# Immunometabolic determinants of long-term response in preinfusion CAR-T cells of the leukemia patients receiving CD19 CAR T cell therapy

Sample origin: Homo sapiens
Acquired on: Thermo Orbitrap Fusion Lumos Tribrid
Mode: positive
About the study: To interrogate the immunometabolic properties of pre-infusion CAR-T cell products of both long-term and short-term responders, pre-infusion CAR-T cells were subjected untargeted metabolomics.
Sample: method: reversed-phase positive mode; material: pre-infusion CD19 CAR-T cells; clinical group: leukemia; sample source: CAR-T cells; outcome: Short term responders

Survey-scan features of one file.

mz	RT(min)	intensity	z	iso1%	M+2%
242.2480	9.73	4.8e5	-	-	-
319.2997	9.73	3.9e5	-	-	-
376.3187	9.73	3.3e5	1	38	-
124.0523	9.74	5.0e5	-	-	-
363.3107	9.76	2.1e5	-	-	-
674.4627	9.78	2.5e5	-	-	-
217.1196	9.79	9.3e5	-	-	-
169.1083	9.79	5.8e5	-	-	-
531.2745	9.80	1.4e6	1	37	9
548.3013	9.80	3.7e5	-	-	-
311.2947	9.80	1.8e5	-	-	-
972.4811	9.81	1.3e6	2	122	-
680.3478	9.81	1.1e6	1	47	-
682.3631	9.81	1.1e6	1	43	-
165.9828	9.81	2.2e5	-	-	-
1291.1302	9.82	1.1e6	2	152	-
974.9589	9.82	4.8e5	2	114	-
269.0996	9.82	4.5e5	-	-	-
1295.5857	9.82	3.0e5	1	87	-
1274.6050	9.82	2.8e5	-	-	-
668.3480	9.82	2.4e5	-	-	-
509.3659	9.82	2.1e5	-	-	-
132.1382	9.83	1.4e6	-	-	-
186.2217	9.83	1.2e6	-	-	-
424.3637	9.83	1.1e6	-	-	-
425.4105	9.83	1.0e6	-	-	-
468.3897	9.83	8.2e5	-	-	-
335.2946	9.83	8.1e5	1	22	-
374.3031	9.83	7.6e5	1	26	-
139.0864	9.83	7.4e5	-	-	-
410.3743	9.83	6.7e5	-	-	-
214.2529	9.83	6.0e5	-	-	-
576.4111	9.83	4.3e5	1	37	-
158.1539	9.83	3.9e5	-	-	-
200.2009	9.83	3.7e5	-	-	-
178.1227	9.83	3.4e5	-	-	-
218.2114	9.83	3.4e5	-	-	-
702.5369	9.83	3.1e5	-	-	-
142.1589	9.83	3.0e5	-	-	-
153.1022	9.83	2.5e5	-	-	-
228.1959	9.83	2.5e5	-	-	-
167.1178	9.83	2.4e5	-	-	-
239.1491	9.83	2.0e5	-	-	-
336.2019	9.83	1.7e5	-	-	-
318.1913	9.83	1.6e5	-	-	-
267.1591	9.83	1.5e5	-	-	-
152.0473	9.83	1.5e5	-	-	-
126.1025	9.85	1.5e6	-	-	-
653.4414	9.86	3.1e5	-	-	-
427.3032	9.86	2.9e5	-	-	-
670.4681	9.86	2.8e5	1	31	-
139.9878	9.87	9.7e5	-	-	-
614.4840	9.87	5.3e5	1	40	-
124.0523	9.87	4.5e5	-	-	-
658.5105	9.87	4.2e5	1	47	-
186.9811	9.87	3.9e5	-	-	-
268.1041	9.87	2.6e5	-	-	-
202.0888	9.87	2.4e5	-	-	-
202.0867	9.87	2.0e5	-	-	-
237.1849	9.87	1.5e5	-	-	-
153.1135	9.90	1.4e6	-	-	-
128.1181	9.90	1.0e6	-	-	-
167.1290	9.90	5.9e5	-	-	-
178.2832	9.90	5.2e5	-	-	-
155.1291	9.90	4.8e5	-	-	-
206.1400	9.90	3.4e5	-	-	-
139.1229	9.90	1.5e5	-	-	-
526.4316	9.91	1.2e6	1	28	-
136.0868	9.91	1.2e6	-	-	-
482.4053	9.91	1.1e6	1	35	-
138.1024	9.91	1.0e6	-	-	-
570.4579	9.91	8.0e5	1	32	-
127.0865	9.91	4.4e5	-	-	-
135.0791	9.91	2.5e5	-	-	-
173.0821	9.91	1.7e5	-	-	-
220.1556	9.91	1.7e5	-	-	-
196.1556	9.91	1.6e5	-	-	-
239.1492	9.92	1.6e5	-	-	-
394.3527	9.94	1.1e6	1	24	-
464.3583	9.94	3.7e5	-	-	-
438.3791	9.96	1.4e6	1	28	-
350.3266	9.96	6.9e5	1	23	-
377.3263	9.96	2.9e5	-	-	-
242.2479	9.97	5.3e5	1	14	-
333.3002	9.97	1.9e5	-	-	-
355.2826	9.97	1.7e5	-	-	-
313.2739	9.98	7.2e5	1	24	-
422.3479	9.98	6.2e5	1	32	-
405.3211	9.98	2.9e5	-	-	-
183.1016	9.99	1.6e5	-	-	-
123.0791	10.00	8.2e5	-	-	-
167.0927	10.00	4.3e5	-	-	-
183.0878	10.00	2.5e5	-	-	-
125.0841	10.00	1.7e5	-	-	-
683.3466	10.01	2.0e5	-	-	-
178.2834	10.02	5.6e5	-	-	-
194.1037	10.03	1.5e5	-	-	-
806.5683	10.04	1.4e6	1	44	-
192.1244	10.04	1.0e6	1	7	-
137.0820	10.04	7.5e5	-	-	-
732.5534	10.04	5.6e5	1	38	-
704.5229	10.04	4.4e5	-	-	-
169.1083	10.04	4.1e5	-	-	-
381.3366	10.04	2.6e5	-	-	-
433.3506	10.04	2.6e5	-	-	-
335.2947	10.04	2.4e5	-	-	-
785.6537	10.04	2.3e5	-	-	-
202.0888	10.04	2.3e5	-	-	-
121.1011	10.04	2.2e5	-	-	-
167.0894	10.04	2.1e5	-	-	-
353.3245	10.04	2.1e5	-	-	-
274.1651	10.04	1.8e5	-	-	-
168.1130	10.04	1.7e5	-	-	-
794.6059	10.04	1.7e5	-	-	-
706.5368	10.04	1.6e5	-	-	-
850.2510	10.05	1.1e6	1	78	-
756.5530	10.05	7.9e5	1	48	-
814.6319	10.05	7.8e5	1	60	-
703.5752	10.05	7.3e5	1	47	-
746.6062	10.05	6.9e5	1	55	-
834.5999	10.05	6.7e5	1	54	-
832.5845	10.05	5.4e5	1	56	-
830.5670	10.05	5.2e5	1	44	-
730.5387	10.05	4.4e5	-	-	-
853.2497	10.05	4.3e5	-	-	-
804.5521	10.05	4.3e5	1	77	-
774.6007	10.05	4.2e5	1	63	-
830.7489	10.05	3.9e5	-	-	-
768.5899	10.05	3.1e5	1	37	-
796.5839	10.05	3.0e5	1	61	-
139.0975	10.05	3.0e5	-	-	-
496.3400	10.05	2.9e5	-	-	-
746.5690	10.05	2.7e5	1	35	-
720.5902	10.05	2.6e5	-	-	-
772.6221	10.05	1.9e5	-	-	-
521.5119	10.05	1.6e5	-	-	-
363.3259	10.05	1.6e5	-	-	-
829.7457	10.05	1.5e5	-	-	-
770.5674	10.05	1.5e5	-	-	-
146.9804	10.06	5.4e5	-	-	-
590.4267	10.06	1.8e5	-	-	-
852.2499	10.07	7.1e5	-	-	-
251.0468	10.07	2.6e5	-	-	-
854.2483	10.07	2.2e5	-	-	-
165.9827	10.07	1.9e5	-	-	-
520.5092	10.09	2.8e5	-	-	-
178.2859	10.10	5.7e5	-	-	-
607.4582	10.10	2.2e5	-	-	-
142.0611	10.11	1.6e5	-	-	-
512.4680	10.12	1.2e6	1	34	-
176.0931	10.12	8.3e5	-	-	-
313.2739	10.12	4.9e5	-	-	-
486.4523	10.12	4.1e5	-	-	-
203.1038	10.12	3.4e5	-	-	-
123.0665	10.12	3.0e5	-	-	-
193.1084	10.12	2.2e5	-	-	-
242.1149	10.12	2.0e5	-	-	-
220.1556	10.12	2.0e5	-	-	-
133.0759	10.12	1.9e5	-	-	-
208.1556	10.12	1.8e5	-	-	-
1001.2867	10.12	1.6e5	-	-	-
801.6842	10.12	1.6e5	-	-	-
205.1447	10.12	1.6e5	-	-	-
484.4367	10.12	1.5e5	-	-	-
234.1350	10.12	1.5e5	-	-	-
236.1143	10.12	1.5e5	-	-	-
354.3368	10.13	4.7e5	-	-	-
124.0522	10.13	3.9e5	-	-	-
113.0708	10.16	1.5e6	1	6	-
137.0820	10.16	1.0e6	-	-	-
703.2147	10.16	5.3e5	-	-	-
385.3468	10.16	2.8e5	-	-	-
873.7699	10.16	2.2e5	-	-	-
287.2593	10.16	2.2e5	-	-	-
672.5265	10.16	2.1e5	-	-	-
290.1600	10.16	2.1e5	-	-	-
160.0868	10.16	1.7e5	-	-	-
780.2298	10.16	1.5e5	-	-	-
137.1072	10.16	1.5e5	-	-	-
115.1228	10.17	6.4e5	-	-	-
135.0791	10.17	2.0e5	-	-	-
123.0791	10.18	9.6e5	-	-	-
147.0665	10.18	1.7e5	-	-	-
325.2923	10.19	7.0e5	-	-	-
116.0525	10.19	3.6e5	-	-	-
284.2405	10.19	3.4e5	-	-	-
822.7547	10.19	1.8e5	-	-	-
776.2325	10.19	7.6e5	1	71	71
663.4540	10.19	7.0e5	-	-	-
702.2139	10.19	7.0e5	-	-	-
577.5191	10.19	6.4e5	1	55	-
584.4736	10.19	5.1e5	1	29	-
603.5350	10.19	4.4e5	1	39	-
872.7702	10.19	4.3e5	-	-	-
704.2122	10.19	4.2e5	-	-	-
910.8064	10.19	4.0e5	-	-	-
628.4999	10.19	4.0e5	1	36	-
575.5037	10.19	3.8e5	1	42	-
854.4063	10.19	3.6e5	1	62	51
849.7734	10.19	3.6e5	-	-	-
890.7802	10.19	3.5e5	1	57	-
892.7951	10.19	3.5e5	1	48	-
926.2683	10.19	3.2e5	-	-	-
924.2698	10.19	3.1e5	-	-	-
925.2706	10.19	3.0e5	-	-	-
780.3879	10.19	2.9e5	1	65	47
1072.3065	10.19	2.8e5	1	78	97
248.0590	10.19	2.4e5	-	-	-
1000.2875	10.19	2.4e5	-	-	-
881.7554	10.19	2.4e5	-	-	-
998.2888	10.19	2.2e5	-	-	-
928.4245	10.19	2.0e5	-	-	-
857.7593	10.19	1.8e5	-	-	-
832.2409	10.19	1.8e5	1	54	-
605.5499	10.19	1.7e5	-	-	-
439.3241	10.19	1.5e5	-	-	-
281.0509	10.19	1.5e5	-	-	-
1146.3261	10.19	1.4e5	1	107	-
178.2854	10.21	7.4e5	-	-	-
134.0712	10.22	8.5e5	-	-	-
200.0931	10.22	7.7e5	-	-	-
152.0819	10.22	5.7e5	-	-	-
120.0556	10.22	5.3e5	-	-	-
540.4474	10.22	4.5e5	1	49	-
214.1087	10.22	3.8e5	-	-	-
173.0821	10.22	3.4e5	-	-	-
160.0743	10.22	3.1e5	-	-	-
174.0772	10.22	2.0e5	-	-	-
125.0902	10.23	1.3e6	-	-	-
691.5296	10.23	4.6e5	-	-	-
124.0521	10.23	3.3e5	-	-	-
331.2845	10.25	6.1e5	-	-	-
367.2456	10.25	5.2e5	-	-	-
373.0987	10.25	3.1e5	1	23	-
457.3502	10.25	2.5e5	-	-	-
353.2668	10.25	2.1e5	-	-	-
327.2530	10.25	1.9e5	-	-	-
169.1446	10.26	2.0e5	-	-	-
181.1449	10.26	1.9e5	-	-	-
154.1339	10.26	1.7e5	-	-	-
452.3948	10.27	8.4e5	-	-	-
383.2408	10.27	2.4e5	-	-	-
537.1487	10.27	1.6e5	-	-	-
136.0868	10.28	1.2e6	-	-	-
282.2791	10.28	2.3e5	-	-	-
179.0928	10.28	9.6e5	-	-	-
216.1243	10.28	4.2e5	-	-	-
181.1085	10.28	4.0e5	-	-	-
166.0974	10.28	4.0e5	-	-	-
187.0979	10.28	3.3e5	-	-	-
193.1084	10.28	3.1e5	-	-	-
146.0713	10.28	2.4e5	-	-	-
197.1034	10.28	2.3e5	-	-	-
232.1558	10.28	1.8e5	-	-	-
153.0771	10.28	1.6e5	-	-	-
496.4210	10.29	7.4e5	1	22	-
408.3686	10.29	5.6e5	1	21	-
603.5347	10.29	4.9e5	-	-	-
229.1198	10.29	4.7e5	-	-	-
915.7625	10.29	4.6e5	1	41	-
601.5195	10.29	4.5e5	1	35	-
750.5435	10.29	4.4e5	-	-	-
881.7554	10.29	4.2e5	1	55	-
879.7406	10.29	3.9e5	1	60	-
851.7886	10.29	3.7e5	-	-	-
513.4708	10.29	3.5e5	-	-	-
897.7493	10.29	3.1e5	1	49	-
895.7344	10.29	2.8e5	1	55	-
551.5038	10.29	2.7e5	-	-	-
607.3913	10.29	2.5e5	-	-	-
133.0759	10.29	2.5e5	-	-	-
901.8031	10.29	2.4e5	-	-	-
752.5588	10.29	2.3e5	-	-	-
453.3980	10.29	2.2e5	-	-	-
364.3423	10.29	2.2e5	-	-	-
917.7729	10.29	2.1e5	-	-	-
576.5070	10.29	2.0e5	-	-	-
257.1509	10.29	1.9e5	-	-	-
681.4282	10.29	1.7e5	-	-	-
792.5537	10.29	1.7e5	-	-	-
391.3421	10.29	1.5e5	-	-	-
632.6345	10.29	1.5e5	-	-	-
930.4238	10.29	1.5e5	-	-	-
336.3263	10.30	1.3e6	1	24	-
178.2853	10.30	6.4e5	-	-	-
395.3632	10.30	5.2e5	-	-	-
319.2996	10.30	3.1e5	-	-	-
376.3188	10.30	3.0e5	-	-	-
636.4792	10.30	2.1e5	-	-	-
744.5536	10.30	1.9e5	1	61	-
503.1078	10.30	1.8e5	-	-	-
479.3553	10.30	1.8e5	-	-	-
179.1066	10.30	1.6e5	-	-	-
512.4679	10.32	1.1e6	-	-	-
486.4524	10.32	4.9e5	-	-	-
413.3240	10.32	1.6e5	-	-	-
256.2635	10.33	1.3e6	1	20	-
286.2561	10.33	1.2e6	1	19	-
215.1039	10.33	3.7e5	-	-	-
258.1463	10.33	2.2e5	-	-	-
137.0821	10.34	1.4e6	-	-	-
165.1134	10.34	1.3e6	-	-	-
244.2456	10.34	1.3e6	1	14	-
175.0978	10.34	1.1e6	-	-	-
190.1088	10.34	1.1e6	-	-	-
176.0931	10.34	9.8e5	-	-	-
178.1088	10.34	9.6e5	-	-	-
150.1026	10.34	8.7e5	-	-	-
177.1135	10.34	8.4e5	-	-	-
188.0931	10.34	7.8e5	-	-	-
134.0712	10.34	7.4e5	-	-	-
148.0870	10.34	7.4e5	-	-	-
200.0931	10.34	6.6e5	-	-	-
204.1243	10.34	6.5e5	-	-	-
165.0770	10.34	5.5e5	-	-	-
109.0759	10.34	5.4e5	-	-	-
189.1135	10.34	5.2e5	-	-	-
203.1039	10.34	5.1e5	-	-	-
154.0975	10.34	5.1e5	-	-	-
167.0927	10.34	4.9e5	-	-	-
138.0661	10.34	4.8e5	-	-	-
135.0664	10.34	4.8e5	-	-	-
173.0821	10.34	4.7e5	-	-	-
120.0556	10.34	4.5e5	-	-	-
206.1400	10.34	4.5e5	-	-	-
191.1292	10.34	4.3e5	-	-	-
214.1087	10.34	4.0e5	-	-	-
219.1354	10.34	3.8e5	-	-	-
164.1181	10.34	3.6e5	-	-	-
126.0661	10.34	3.6e5	-	-	-
243.1354	10.34	3.5e5	-	-	-
228.1244	10.34	3.4e5	-	-	-
121.0760	10.34	3.3e5	-	-	-
123.0916	10.34	3.3e5	-	-	-
174.0772	10.34	3.2e5	-	-	-
164.0930	10.34	3.1e5	-	-	-
220.1193	10.34	3.0e5	-	-	-
108.0555	10.34	2.9e5	-	-	-
218.1036	10.34	2.9e5	-	-	-
160.0869	10.34	2.8e5	-	-	-
227.1041	10.34	2.6e5	-	-	-
201.1134	10.34	2.5e5	-	-	-
195.0876	10.34	2.5e5	-	-	-
256.1306	10.34	2.3e5	-	-	-
176.1057	10.34	2.3e5	-	-	-
208.1193	10.34	2.3e5	-	-	-
233.1511	10.34	2.2e5	-	-	-
232.1193	10.34	2.1e5	-	-	-
135.0916	10.34	1.9e5	-	-	-
282.1462	10.34	1.9e5	-	-	-
164.0818	10.34	1.9e5	-	-	-
226.1087	10.34	1.8e5	-	-	-
168.1131	10.34	1.5e5	-	-	-
247.1668	10.34	1.4e5	-	-	-
326.2953	10.36	2.2e5	-	-	-
123.0792	10.38	1.1e6	-	-	-
168.0767	10.39	2.4e5	-	-	-
163.1480	10.39	2.4e5	-	-	-
245.2296	10.39	2.4e5	-	-	-
120.0111	10.39	2.3e5	-	-	-
586.4385	10.39	1.8e5	-	-	-
125.0841	10.39	1.6e5	-	-	-
124.0921	10.39	1.6e5	-	-	-
115.1228	10.39	9.0e5	-	-	-
325.2923	10.39	8.6e5	-	-	-
209.1536	10.39	8.2e5	-	-	-
483.4052	10.39	5.5e5	-	-	-
173.1324	10.39	4.2e5	-	-	-
191.1431	10.39	4.2e5	-	-	-
124.0523	10.39	4.0e5	-	-	-
198.1853	10.39	3.9e5	-	-	-
208.1696	10.39	3.7e5	-	-	-
284.2404	10.39	3.3e5	-	-	-
118.0651	10.39	3.2e5	-	-	-
193.1587	10.39	1.7e5	-	-	-
239.1827	10.39	1.7e5	-	-	-
329.1576	10.39	1.6e5	-	-	-
211.1693	10.39	1.6e5	-	-	-
487.4544	10.39	1.5e5	-	-	-
665.4329	10.40	1.8e5	-	-	-
683.3473	10.41	5.1e5	1	46	-
241.1197	10.41	2.7e5	-	-	-
137.0821	10.42	9.7e5	-	-	-
111.0745	10.42	2.4e5	-	-	-
123.0747	10.42	1.6e5	-	-	-
577.5192	10.44	7.7e5	-	-	-
872.7700	10.44	4.6e5	-	-	-
1073.3078	10.44	4.2e5	1	98	76
575.5036	10.44	4.0e5	-	-	-
1072.3069	10.44	3.7e5	-	-	-
1148.3239	10.44	3.0e5	1	75	46
930.4241	10.44	2.2e5	-	-	-
619.5294	10.44	1.9e5	-	-	-
1222.3425	10.44	1.7e5	-	-	-
882.7608	10.44	1.6e5	-	-	-
854.2475	10.44	1.5e5	-	-	-
879.8148	10.44	1.5e5	-	-	-
852.2496	10.45	3.8e5	-	-	-
1146.3254	10.45	2.6e5	1	91	-
459.2664	10.45	2.2e5	-	-	-
